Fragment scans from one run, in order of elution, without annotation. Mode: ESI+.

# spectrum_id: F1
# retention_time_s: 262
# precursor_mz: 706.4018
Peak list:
(88.1106 14%) / (184.0727 100%)
(301.1448 19%) / (428.2805 8%)
(521.2958 20%) / (547.4713 12%)
(591.5345 36%) / (688.5284 9%)
(689.4271 8%) / (689.5297 11%)

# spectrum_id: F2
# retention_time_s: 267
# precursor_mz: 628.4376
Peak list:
(104.1073 2%) / (119.0841 1%)
(146.9850 1%) / (279.1617 1%)
(350.3455 1%) / (569.3572 24%)
(611.4332 12%) / (628.4313 100%)

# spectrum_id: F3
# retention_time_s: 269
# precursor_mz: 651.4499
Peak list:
(130.0222 4%) / (198.0879 24%)
(219.1709 15%) / (261.1149 11%)
(416.2500 38%) / (416.2858 4%)
(548.3191 2%) / (591.3129 6%)
(634.4126 17%) / (651.4481 100%)

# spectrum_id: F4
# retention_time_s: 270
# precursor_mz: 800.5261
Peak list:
(149.0228 30%) / (167.0296 12%)
(279.1568 12%) / (391.2853 71%)
(392.2849 100%) / (393.2898 49%)
(685.6213 18%) / (688.4030 11%)
(782.5419 17%) / (782.6423 15%)

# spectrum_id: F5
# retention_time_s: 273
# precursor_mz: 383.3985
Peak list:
(149.1379 3%) / (247.2380 4%)
(301.1397 90%) / (309.3172 4%)
(323.2229 3%) / (338.3429 15%)
(365.3273 4%) / (366.3534 9%)
(383.3974 100%)

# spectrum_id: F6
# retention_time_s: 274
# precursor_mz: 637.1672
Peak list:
(328.9798 3%) / (479.0854 5%)
(581.1052 83%) / (620.2996 5%)
(621.3075 3%) / (637.1685 100%)

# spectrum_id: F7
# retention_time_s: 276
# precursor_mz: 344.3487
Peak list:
(98.9843 7%) / (153.0687 3%)
(174.9928 5%) / (251.0010 8%)
(251.0477 3%) / (303.1451 4%)
(327.0079 12%) / (327.0771 51%)
(327.2057 5%) / (344.3488 100%)

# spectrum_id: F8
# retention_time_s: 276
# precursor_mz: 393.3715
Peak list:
(109.1006 26%) / (149.0218 100%)
(150.0260 91%) / (151.0278 55%)
(167.0367 11%) / (168.0380 9%)
(169.0363 7%) / (280.1636 8%)
(281.1643 11%) / (393.3732 65%)

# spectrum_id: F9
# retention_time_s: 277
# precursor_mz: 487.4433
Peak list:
(59.0629 100%) / (97.0746 31%)
(111.0399 22%) / (209.0719 25%)
(261.0919 17%) / (427.2325 15%)
(427.2414 33%) / (427.2528 11%)
(452.4067 15%) / (487.4408 27%)

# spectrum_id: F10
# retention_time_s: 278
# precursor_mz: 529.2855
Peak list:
(139.1185 3%) / (251.1557 4%)
(271.1539 4%) / (305.0341 4%)
(361.0867 6%) / (417.1469 4%)
(417.1697 5%) / (473.2222 98%)
(529.2830 100%)

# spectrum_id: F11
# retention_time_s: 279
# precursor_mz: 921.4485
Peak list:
(301.1402 17%) / (643.2909 100%)
(921.4436 71%)

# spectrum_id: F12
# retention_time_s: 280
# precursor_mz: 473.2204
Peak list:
(147.0201 10%) / (147.1174 3%)
(165.0305 4%) / (210.9918 3%)
(229.0019 4%) / (305.0327 5%)
(361.0950 12%) / (361.1915 6%)
(417.1589 100%) / (473.2203 49%)

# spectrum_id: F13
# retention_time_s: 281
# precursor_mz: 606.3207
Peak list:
(104.1079 3%) / (184.0712 32%)
(269.1270 2%) / (423.3690 2%)
(588.4321 12%) / (588.4531 3%)
(589.3499 2%) / (589.3756 2%)
(604.5850 2%) / (606.3217 100%)

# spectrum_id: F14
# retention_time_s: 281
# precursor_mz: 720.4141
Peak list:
(99.0940 1%) / (100.1126 6%)
(184.0745 1%) / (509.1804 1%)
(565.2603 1%) / (605.5504 11%)
(621.3130 5%) / (720.4125 100%)

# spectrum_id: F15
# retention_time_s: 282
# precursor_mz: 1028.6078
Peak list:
(565.2466 6%) / (621.3099 100%)
(638.3376 46%) / (1028.6116 27%)

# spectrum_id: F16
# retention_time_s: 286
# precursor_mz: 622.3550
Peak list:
(223.0519 20%) / (279.1150 20%)
(335.1775 18%) / (336.1814 24%)
(453.1231 23%) / (454.1272 34%)
(509.1857 52%) / (510.1890 100%)
(565.2480 21%) / (566.2513 84%)

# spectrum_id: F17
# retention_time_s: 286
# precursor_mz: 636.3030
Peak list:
(184.0728 9%) / (337.1530 10%)
(453.1327 10%) / (509.1707 25%)
(510.1898 27%) / (565.2413 28%)
(619.2940 88%) / (619.3169 13%)
(619.4882 21%) / (621.3101 100%)

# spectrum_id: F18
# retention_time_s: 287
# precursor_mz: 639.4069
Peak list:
(335.1772 9%) / (336.1808 11%)
(453.1224 8%) / (454.1263 11%)
(509.1845 19%) / (510.1880 26%)
(565.2477 13%) / (566.2500 37%)
(621.3105 12%) / (622.3126 100%)

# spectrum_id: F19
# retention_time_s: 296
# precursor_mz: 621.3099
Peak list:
(223.0517 1%) / (279.1143 2%)
(335.1772 2%) / (377.0925 2%)
(453.1217 3%) / (509.1846 13%)
(535.2382 2%) / (565.2474 19%)
(591.2990 1%) / (621.3102 100%)

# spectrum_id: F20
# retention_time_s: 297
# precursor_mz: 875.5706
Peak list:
(88.1130 4%) / (413.2643 4%)
(576.5206 6%) / (578.5225 6%)
(602.5128 7%) / (603.5427 3%)
(689.6379 9%) / (690.6508 100%)

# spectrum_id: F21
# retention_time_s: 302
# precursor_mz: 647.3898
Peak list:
(184.0677 1%) / (335.2198 2%)
(392.2839 1%) / (413.2531 1%)
(485.4580 2%) / (521.4576 2%)
(521.4825 1%) / (588.3658 3%)
(645.4283 3%) / (647.3981 100%)

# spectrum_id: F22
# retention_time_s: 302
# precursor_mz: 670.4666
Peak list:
(119.0873 12%) / (239.2368 12%)
(385.2932 26%) / (490.4598 4%)
(501.3547 10%) / (501.3807 3%)
(519.3688 48%) / (625.4120 12%)
(653.4537 73%) / (670.4747 100%)

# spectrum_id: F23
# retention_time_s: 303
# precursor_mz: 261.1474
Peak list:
(98.9747 100%) / (99.9791 25%)
(140.0043 41%) / (158.9908 39%)
(159.0352 32%) / (160.0396 37%)
(201.0115 15%) / (201.0390 15%)
(201.0735 15%) / (226.1393 11%)

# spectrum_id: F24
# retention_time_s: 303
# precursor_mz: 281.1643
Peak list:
(121.0257 4%) / (122.0321 4%)
(149.0223 56%) / (150.0261 84%)
(151.0273 100%) / (205.0867 5%)
(206.0889 8%) / (207.0909 17%)
(281.1643 25%)

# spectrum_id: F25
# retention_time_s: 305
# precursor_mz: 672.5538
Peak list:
(119.0846 5%) / (386.2913 9%)
(387.3073 9%) / (432.3068 14%)
(503.3676 6%) / (520.3593 9%)
(520.3884 5%) / (521.3726 21%)
(655.4515 44%) / (672.5538 100%)

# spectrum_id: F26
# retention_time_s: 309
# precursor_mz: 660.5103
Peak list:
(184.0722 100%) / (270.3169 3%)
(519.4276 3%) / (519.4537 3%)
(643.4338 19%) / (660.5109 99%)

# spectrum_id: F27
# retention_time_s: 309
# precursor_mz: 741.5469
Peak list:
(88.1155 4%) / (304.2705 3%)
(350.3410 4%) / (557.4668 4%)
(598.4878 4%) / (626.4890 6%)
(681.5780 4%) / (682.4656 5%)
(683.5007 3%) / (741.5446 100%)

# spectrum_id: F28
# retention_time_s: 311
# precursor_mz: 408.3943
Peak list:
(113.1309 3%) / (149.0220 100%)
(167.0336 14%) / (261.1472 4%)
(279.1571 11%) / (391.2842 65%)
(391.3771 7%) / (408.3894 78%)

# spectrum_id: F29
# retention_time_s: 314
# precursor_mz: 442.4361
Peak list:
(59.0620 34%) / (102.1287 3%)
(384.3265 5%) / (407.2515 3%)
(407.3642 4%) / (425.2391 2%)
(425.3407 6%) / (425.3787 3%)
(425.3990 7%) / (442.4354 100%)

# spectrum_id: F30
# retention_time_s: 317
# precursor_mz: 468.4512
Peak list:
(59.0622 35%) / (283.1784 14%)
(380.3944 10%) / (433.4171 12%)
(450.4292 20%) / (451.3666 13%)
(451.3893 7%) / (451.4433 16%)
(451.4593 14%) / (468.4461 100%)

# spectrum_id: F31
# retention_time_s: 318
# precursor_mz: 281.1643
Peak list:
(122.0312 4%) / (149.0221 62%)
(150.0259 81%) / (151.0271 100%)
(205.0841 4%) / (206.0874 8%)
(207.0913 21%) / (281.1629 30%)

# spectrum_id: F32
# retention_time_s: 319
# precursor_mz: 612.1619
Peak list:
(207.0375 7%) / (223.0616 19%)
(281.0523 79%) / (297.0827 56%)
(355.0684 70%) / (371.1110 7%)
(373.0807 9%) / (595.1526 12%)
(595.3234 7%) / (612.1605 100%)

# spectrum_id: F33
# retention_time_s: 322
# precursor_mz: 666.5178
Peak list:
(184.0708 4%) / (590.4533 5%)
(608.4651 91%) / (621.3447 100%)
(666.5181 18%)

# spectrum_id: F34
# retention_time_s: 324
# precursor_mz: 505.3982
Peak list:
(59.0619 27%) / (470.3629 3%)
(487.4053 3%) / (488.3303 3%)
(505.4011 100%)

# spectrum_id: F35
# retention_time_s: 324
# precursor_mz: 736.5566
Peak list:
(184.0731 16%) / (595.4697 7%)
(678.5049 100%)

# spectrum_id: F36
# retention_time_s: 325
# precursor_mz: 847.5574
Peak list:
(219.1721 5%) / (552.3414 8%)
(606.2899 4%) / (630.3239 4%)
(662.6181 21%) / (770.4913 4%)
(770.5229 10%) / (789.6149 7%)
(830.5370 19%) / (847.5609 100%)

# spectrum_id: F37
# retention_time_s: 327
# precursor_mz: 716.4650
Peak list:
(184.0717 6%) / (497.3867 2%)
(573.4811 5%) / (573.4998 3%)
(575.5019 2%) / (601.5166 5%)
(657.3866 16%) / (657.4487 2%)
(714.2172 3%) / (716.4585 100%)

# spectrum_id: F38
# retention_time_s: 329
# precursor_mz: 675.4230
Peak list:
(184.0714 35%) / (264.2686 3%)
(494.4789 4%) / (577.5131 3%)
(577.5424 1%) / (657.5284 6%)
(657.5456 2%) / (657.5598 2%)
(658.4698 2%) / (675.4266 100%)

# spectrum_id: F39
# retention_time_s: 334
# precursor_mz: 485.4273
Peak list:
(59.0623 21%) / (132.1357 1%)
(256.2633 2%) / (450.4264 1%)
(467.2626 1%) / (467.3089 3%)
(467.3770 3%) / (468.3753 1%)
(485.4338 100%)

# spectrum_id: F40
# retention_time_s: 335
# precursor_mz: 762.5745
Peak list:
(184.0729 23%) / (577.5107 11%)
(621.4888 19%) / (704.5264 100%)

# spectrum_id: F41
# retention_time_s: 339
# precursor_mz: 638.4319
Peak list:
(88.1126 11%) / (335.1778 4%)
(453.1236 5%) / (509.1819 22%)
(565.2456 16%) / (621.3094 100%)
(638.4321 72%)

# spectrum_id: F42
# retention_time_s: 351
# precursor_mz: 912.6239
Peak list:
(184.0725 5%) / (727.5652 100%)
(854.5690 78%)

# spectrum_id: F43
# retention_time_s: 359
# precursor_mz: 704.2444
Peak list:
(86.0975 4%) / (124.9997 10%)
(184.0726 100%) / (184.9615 3%)
(185.0750 23%) / (685.5644 5%)
(686.5676 9%) / (702.3347 4%)

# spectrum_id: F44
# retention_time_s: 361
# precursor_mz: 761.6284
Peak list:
(184.0726 72%) / (185.0755 8%)
(575.5007 3%) / (576.5063 28%)
(604.5371 6%) / (620.5304 15%)
(703.5742 100%)

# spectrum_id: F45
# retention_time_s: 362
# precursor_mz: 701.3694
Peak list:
(184.0736 37%) / (264.2675 17%)
(265.2732 14%) / (503.5014 9%)
(520.5104 8%) / (521.5135 34%)
(539.5250 9%) / (603.5433 6%)
(682.5647 5%) / (683.5615 100%)

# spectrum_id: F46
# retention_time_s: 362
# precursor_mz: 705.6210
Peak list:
(124.9996 4%) / (184.0727 100%)
(185.0758 50%) / (186.0772 24%)
(687.5711 9%) / (703.3305 5%)

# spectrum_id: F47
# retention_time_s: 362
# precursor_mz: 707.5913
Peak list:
(124.9995 7%) / (184.0726 100%)
(185.0754 47%) / (578.5200 7%)
(705.2858 11%)

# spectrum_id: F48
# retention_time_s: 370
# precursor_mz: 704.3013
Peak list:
(184.0727 100%) / (185.0760 13%)
(282.2780 4%) / (686.5701 6%)

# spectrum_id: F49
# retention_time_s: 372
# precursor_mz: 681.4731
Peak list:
(119.0857 16%) / (184.0723 1%)
(453.1213 1%) / (509.1917 1%)
(561.3797 2%) / (565.2454 2%)
(621.3067 8%) / (621.3512 1%)
(664.4425 1%) / (681.4719 100%)

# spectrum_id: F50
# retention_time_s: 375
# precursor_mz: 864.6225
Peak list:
(184.0727 9%) / (679.5646 22%)
(806.5692 100%)

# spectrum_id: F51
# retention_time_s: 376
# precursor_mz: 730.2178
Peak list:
(184.0726 100%) / (185.0760 7%)
(308.2977 6%) / (310.3083 4%)
(588.5166 3%) / (589.5097 4%)
(712.5722 7%)

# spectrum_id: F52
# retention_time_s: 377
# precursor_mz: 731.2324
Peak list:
(184.0719 100%) / (185.0761 13%)
(308.2965 5%) / (311.3126 3%)
(706.5445 4%) / (707.5477 3%)
(712.5736 4%) / (713.5904 5%)
(728.5158 4%) / (729.5240 6%)

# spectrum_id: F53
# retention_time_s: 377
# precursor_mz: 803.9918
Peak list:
(184.0713 100%) / (604.5481 22%)
(605.6152 11%) / (618.5460 64%)
(621.4668 14%) / (621.4977 11%)
(745.4662 26%) / (782.5729 16%)
(783.5679 29%) / (784.5523 8%)

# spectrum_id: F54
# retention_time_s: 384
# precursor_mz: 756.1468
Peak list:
(184.0729 100%) / (185.0755 6%)
(572.4813 9%) / (696.4769 8%)
(732.5463 5%) / (734.5735 4%)
(737.5511 5%) / (738.5629 7%)
(738.5944 9%) / (753.5822 7%)

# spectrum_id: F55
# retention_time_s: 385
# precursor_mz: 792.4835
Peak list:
(605.5506 18%) / (606.5542 28%)
(607.5568 100%) / (649.5184 4%)
(650.5221 7%) / (651.5265 41%)

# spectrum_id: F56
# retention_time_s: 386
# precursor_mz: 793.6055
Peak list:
(184.0729 4%) / (605.5511 5%)
(606.5530 38%) / (607.5566 31%)
(608.5601 100%) / (650.5229 8%)
(651.5222 9%) / (652.5293 43%)

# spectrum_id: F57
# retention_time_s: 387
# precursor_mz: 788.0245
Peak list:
(184.0726 13%) / (603.5335 100%)

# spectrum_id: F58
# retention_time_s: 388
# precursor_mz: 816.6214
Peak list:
(184.0726 10%) / (631.5641 100%)
(675.5328 39%) / (758.5679 79%)

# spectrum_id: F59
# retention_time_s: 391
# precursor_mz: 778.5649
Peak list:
(184.0729 12%) / (262.2519 3%)
(579.5356 3%) / (593.5366 2%)
(598.5551 5%) / (605.5460 2%)
(637.5182 21%) / (720.5492 21%)
(760.6047 12%) / (778.5723 100%)

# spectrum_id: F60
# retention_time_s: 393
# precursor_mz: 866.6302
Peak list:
(184.0727 6%) / (681.5797 100%)
(725.5506 5%) / (808.5831 64%)

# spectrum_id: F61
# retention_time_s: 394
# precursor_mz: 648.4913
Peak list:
(257.2103 11%) / (285.2419 42%)
(322.3139 5%) / (364.2599 25%)
(392.3017 10%) / (408.2451 4%)
(507.4683 14%) / (630.6113 13%)
(630.6353 4%) / (648.4994 100%)

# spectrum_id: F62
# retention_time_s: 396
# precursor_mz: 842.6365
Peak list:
(184.0732 10%) / (657.5820 52%)
(701.5526 3%) / (784.5857 100%)

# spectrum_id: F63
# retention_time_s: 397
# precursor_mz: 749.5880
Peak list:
(279.2687 5%) / (364.2613 56%)
(365.2650 42%) / (385.2739 83%)
(386.2774 100%) / (508.2810 6%)
(509.2865 10%) / (607.5067 5%)
(608.5112 52%) / (731.5202 9%)

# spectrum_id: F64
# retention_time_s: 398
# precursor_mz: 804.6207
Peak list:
(184.0719 14%) / (605.5484 34%)
(619.5650 10%) / (746.5665 100%)

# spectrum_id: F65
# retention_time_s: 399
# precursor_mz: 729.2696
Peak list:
(184.0705 13%) / (264.2678 49%)
(265.2717 17%) / (531.5394 10%)
(548.5386 29%) / (549.5400 50%)
(566.5503 21%) / (567.5486 29%)
(710.5912 61%) / (711.5959 100%)

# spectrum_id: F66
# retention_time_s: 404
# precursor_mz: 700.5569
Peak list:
(292.2999 4%) / (311.2579 100%)
(313.2732 8%) / (339.2893 11%)
(362.2457 5%) / (388.2606 5%)
(390.2764 67%) / (434.2662 8%)
(559.5081 45%) / (682.5169 6%)

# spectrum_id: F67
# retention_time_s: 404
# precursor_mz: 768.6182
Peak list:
(184.0736 88%) / (627.5349 100%)
(760.5825 10%) / (766.1324 4%)

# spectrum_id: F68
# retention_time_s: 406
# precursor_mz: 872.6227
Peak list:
(184.0731 7%) / (264.2747 8%)
(612.6011 9%) / (630.6284 5%)
(687.6097 5%) / (792.6704 100%)
(812.4987 6%) / (872.6235 19%)

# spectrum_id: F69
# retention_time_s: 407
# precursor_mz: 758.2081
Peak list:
(184.0722 100%) / (185.0761 6%)
(726.5424 3%)

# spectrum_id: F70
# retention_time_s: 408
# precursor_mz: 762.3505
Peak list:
(124.9998 6%) / (184.0725 100%)
(185.0756 39%) / (186.0770 15%)
(760.1563 7%)

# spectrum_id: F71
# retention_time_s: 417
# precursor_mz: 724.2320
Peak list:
(337.2788 6%) / (339.2787 14%)
(339.2950 8%) / (361.2701 70%)
(361.2935 6%) / (364.2609 52%)
(484.2798 9%) / (484.3011 6%)
(577.5215 100%) / (583.5089 57%)

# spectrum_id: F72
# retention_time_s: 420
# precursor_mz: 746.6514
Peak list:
(184.0731 5%) / (603.5353 22%)
(604.5391 34%) / (605.5405 100%)

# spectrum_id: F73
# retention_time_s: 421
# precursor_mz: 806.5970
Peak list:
(184.0733 41%) / (262.2531 18%)
(608.5772 14%) / (626.5861 48%)
(627.5379 11%) / (644.5955 18%)
(651.5366 11%) / (665.5493 5%)
(748.5926 8%) / (788.6403 100%)

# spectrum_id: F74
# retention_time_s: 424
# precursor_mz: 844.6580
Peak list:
(184.0725 5%) / (659.5950 100%)
(786.5994 37%)

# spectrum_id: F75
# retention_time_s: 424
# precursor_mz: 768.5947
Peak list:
(330.2785 4%) / (341.3040 20%)
(627.5323 100%)

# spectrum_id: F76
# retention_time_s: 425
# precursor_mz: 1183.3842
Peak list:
(937.1103 11%) / (993.6530 10%)
(1050.1929 11%) / (1087.3345 10%)
(1120.3635 39%) / (1120.6960 15%)
(1123.7277 8%) / (1173.2628 13%)
(1177.7125 11%) / (1183.3864 100%)

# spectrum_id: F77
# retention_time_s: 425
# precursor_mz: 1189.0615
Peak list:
(937.1014 7%) / (1050.1852 7%)
(1087.3405 8%) / (1120.3615 36%)
(1120.7013 12%) / (1173.2627 10%)
(1177.7089 8%) / (1183.3859 100%)
(1183.7140 39%) / (1189.0586 10%)

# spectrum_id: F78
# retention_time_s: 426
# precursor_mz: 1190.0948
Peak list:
(1088.3413 8%) / (1121.0306 7%)
(1121.3613 33%) / (1121.6984 5%)
(1140.3702 6%) / (1174.2621 5%)
(1178.7118 9%) / (1184.0559 10%)
(1184.3871 100%) / (1184.7214 14%)

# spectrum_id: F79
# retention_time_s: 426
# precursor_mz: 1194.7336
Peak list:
(937.1030 6%) / (1050.1913 7%)
(1087.3373 9%) / (1120.3580 35%)
(1120.6941 14%) / (1173.2653 7%)
(1177.7021 10%) / (1183.3833 100%)
(1183.7191 38%) / (1189.0554 12%)

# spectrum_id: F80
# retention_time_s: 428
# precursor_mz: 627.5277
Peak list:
(203.1758 2%) / (262.2520 10%)
(263.2550 7%) / (264.2640 2%)
(265.2715 2%) / (281.2702 2%)
(341.3040 10%) / (609.5796 8%)
(625.5612 3%) / (627.5332 100%)

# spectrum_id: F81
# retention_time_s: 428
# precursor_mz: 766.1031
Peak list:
(184.0734 22%) / (362.2700 19%)
(378.2766 37%) / (379.2784 25%)
(387.2886 62%) / (388.2964 100%)
(624.5388 35%) / (625.5237 62%)
(723.5027 13%) / (764.1080 14%)

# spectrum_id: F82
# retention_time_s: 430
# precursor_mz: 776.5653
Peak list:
(184.0724 57%) / (185.0752 20%)
(314.2759 12%) / (340.2917 13%)
(385.2728 100%) / (392.2921 59%)
(578.5226 15%) / (579.5240 39%)
(597.5351 14%) / (635.5368 37%)

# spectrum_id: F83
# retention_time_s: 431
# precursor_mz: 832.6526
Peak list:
(184.0727 13%) / (774.5981 100%)
(832.6548 43%)

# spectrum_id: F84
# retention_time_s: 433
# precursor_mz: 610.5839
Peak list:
(252.2690 8%) / (264.2677 39%)
(282.2756 4%) / (562.5579 10%)
(574.5554 29%) / (575.4868 3%)
(592.5634 100%) / (610.5783 38%)

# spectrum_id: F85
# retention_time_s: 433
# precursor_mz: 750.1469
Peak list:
(86.0969 4%) / (184.0718 100%)
(185.0735 31%) / (186.0755 21%)
(314.2829 6%) / (361.2646 8%)
(390.2807 4%) / (552.5146 4%)
(609.5007 4%) / (707.4840 10%)

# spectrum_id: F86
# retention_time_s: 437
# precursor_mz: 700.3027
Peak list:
(311.2457 28%) / (311.2604 79%)
(313.2658 91%) / (339.2891 36%)
(364.2605 72%) / (388.2543 45%)
(388.2820 48%) / (390.2777 64%)
(559.5035 100%) / (561.5369 29%)

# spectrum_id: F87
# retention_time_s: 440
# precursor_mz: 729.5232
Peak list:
(292.2988 8%) / (339.2873 92%)
(340.2910 80%) / (390.2745 92%)
(391.2785 90%) / (462.2968 19%)
(463.3008 22%) / (587.5391 17%)
(588.5402 100%) / (711.5491 22%)

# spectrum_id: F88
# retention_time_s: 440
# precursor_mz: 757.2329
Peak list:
(264.2670 48%) / (265.2692 12%)
(558.5572 14%) / (559.5618 9%)
(576.5660 45%) / (577.5730 36%)
(588.5497 6%) / (594.5817 7%)
(738.6227 99%) / (739.6251 100%)

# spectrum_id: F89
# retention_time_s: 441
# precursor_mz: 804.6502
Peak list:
(184.0728 12%) / (388.2573 38%)
(389.3062 8%) / (390.2737 14%)
(415.3196 36%) / (417.3361 100%)
(540.3533 5%) / (663.5676 50%)
(746.6046 70%) / (801.9979 5%)

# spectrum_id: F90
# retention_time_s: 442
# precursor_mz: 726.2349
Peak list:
(303.2661 5%) / (335.2556 6%)
(337.2779 27%) / (339.2872 100%)
(388.2578 51%) / (390.2740 25%)
(390.2903 17%) / (420.3282 5%)
(462.2844 18%) / (585.5175 56%)

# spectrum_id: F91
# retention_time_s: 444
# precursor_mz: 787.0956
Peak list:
(125.0000 4%) / (184.0726 100%)
(185.0757 11%) / (768.6254 5%)

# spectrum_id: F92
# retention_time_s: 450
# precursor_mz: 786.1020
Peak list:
(124.9995 3%) / (184.0729 100%)
(588.5765 3%) / (605.6010 5%)
(606.5816 8%) / (623.6196 3%)
(767.6447 17%) / (768.6370 22%)

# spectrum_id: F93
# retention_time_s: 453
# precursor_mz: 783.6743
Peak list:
(262.2521 15%) / (263.2555 10%)
(585.5783 13%) / (602.5843 8%)
(603.5891 43%) / (621.5982 7%)
(765.6414 100%)

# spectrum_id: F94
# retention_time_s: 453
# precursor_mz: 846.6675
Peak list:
(184.0725 10%) / (661.6110 79%)
(788.6149 100%)

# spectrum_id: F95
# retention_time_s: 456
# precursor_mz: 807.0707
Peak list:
(184.0728 100%) / (185.0771 15%)
(390.2771 22%) / (393.3006 12%)
(394.2980 11%) / (413.3006 11%)
(414.3058 30%) / (415.3062 22%)
(417.3349 35%) / (665.5847 44%)

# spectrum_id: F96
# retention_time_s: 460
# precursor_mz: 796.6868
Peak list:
(264.2683 19%) / (598.5917 14%)
(616.6010 46%) / (634.6114 8%)
(655.5638 12%) / (778.6536 100%)

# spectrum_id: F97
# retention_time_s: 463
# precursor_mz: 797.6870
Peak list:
(262.2531 3%) / (264.2687 8%)
(265.2727 5%) / (599.5966 9%)
(616.6009 6%) / (617.6066 34%)
(635.6211 6%) / (656.5671 5%)
(779.6581 100%)

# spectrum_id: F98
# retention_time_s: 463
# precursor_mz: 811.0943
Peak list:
(184.0724 4%) / (284.2940 5%)
(612.6047 4%) / (630.6176 78%)
(631.6190 8%) / (648.6276 100%)
(649.6318 13%) / (792.6648 8%)

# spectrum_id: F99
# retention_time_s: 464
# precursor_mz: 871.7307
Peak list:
(184.0733 15%) / (685.6106 3%)
(686.6153 29%) / (788.6210 6%)
(813.6851 100%) / (871.7267 50%)

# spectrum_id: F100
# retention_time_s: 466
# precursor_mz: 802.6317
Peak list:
(184.0726 19%) / (264.2680 3%)
(265.2709 4%) / (603.5901 5%)
(604.5933 13%) / (620.5944 3%)
(621.5986 6%) / (622.6039 16%)
(784.6562 53%) / (802.6406 100%)

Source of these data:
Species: Mus musculus
Sample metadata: material: sciatic nerve; treatment: high-fat diet, diet reversed to control; time: 24 weeks of age; strain: C57BL/6
Data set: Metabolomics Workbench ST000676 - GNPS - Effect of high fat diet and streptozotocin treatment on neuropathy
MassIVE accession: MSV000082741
